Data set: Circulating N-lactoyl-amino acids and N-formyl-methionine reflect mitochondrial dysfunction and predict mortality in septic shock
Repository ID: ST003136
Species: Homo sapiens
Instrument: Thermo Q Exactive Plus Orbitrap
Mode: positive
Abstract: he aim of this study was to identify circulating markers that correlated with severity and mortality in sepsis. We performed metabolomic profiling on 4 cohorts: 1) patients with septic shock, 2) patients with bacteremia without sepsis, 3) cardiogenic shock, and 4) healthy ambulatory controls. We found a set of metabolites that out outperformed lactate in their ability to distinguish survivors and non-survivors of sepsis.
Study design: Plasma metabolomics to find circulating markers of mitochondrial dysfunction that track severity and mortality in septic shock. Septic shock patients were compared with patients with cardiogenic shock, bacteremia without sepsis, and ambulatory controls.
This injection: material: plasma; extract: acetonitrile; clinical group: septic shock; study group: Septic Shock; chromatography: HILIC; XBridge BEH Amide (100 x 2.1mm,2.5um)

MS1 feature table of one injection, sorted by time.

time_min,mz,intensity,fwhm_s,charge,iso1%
14.45,125.107,1.3e5,11,-,-
14.47,142.123,9.5e4,22,-,-
14.49,111.092,1.4e5,47,-,-
14.49,258.279,1.0e5,11,1,16
14.51,122.096,6.8e5,8,1,8
14.58,118.086,7.1e5,8,-,-
14.58,246.243,1.7e5,7,1,13
14.58,339.038,1.3e5,47,-,-
14.64,139.123,8.3e4,17,-,-
14.64,396.916,6.9e4,56,-,-
14.66,315.068,1.2e5,41,-,-
14.69,346.310,8.7e4,8,-,-
14.71,304.300,1.6e5,9,1,22
14.71,348.326,9.1e4,8,-,-
14.75,230.248,3.1e5,8,1,14
14.77,118.086,6.5e5,8,-,-
14.80,317.056,3.1e5,56,-,-
14.82,202.217,1.2e5,7,-,-
14.84,224.095,7.9e4,55,-,-
14.86,118.086,6.6e5,10,-,-
14.86,359.124,2.0e5,67,1,17
14.86,337.142,1.7e5,125,-,-
14.86,289.071,8.3e4,80,-,-
14.86,391.960,8.1e4,42,1,26
14.86,243.134,7.9e4,86,-,-
14.88,386.124,8.7e4,66,-,-
14.88,364.142,6.2e4,83,-,-
14.93,191.154,1.4e5,16,1,13
14.95,74.096,3.0e5,408,1,6
14.97,165.139,6.7e4,10,-,-
15.01,118.086,5.7e5,13,-,-
15.01,177.139,1.9e5,11,1,9
15.01,136.062,9.6e4,495,-,-
15.06,88.076,1.1e6,28,-,-
15.06,137.107,2.3e5,12,1,9
15.06,120.081,2.3e5,12,1,9
15.08,144.982,1.6e5,82,1,6
15.10,322.910,6.5e4,72,-,-
15.21,700.627,7.1e4,22,-,-
15.41,132.077,1.0e5,49,-,-
15.43,172.072,5.0e5,10,1,8
15.43,100.112,4.6e5,38,-,-
15.43,758.569,1.6e5,13,-,-
15.43,137.071,1.5e5,16,1,8
15.43,104.107,1.1e5,13,-,-
15.43,784.584,6.7e4,12,1,45
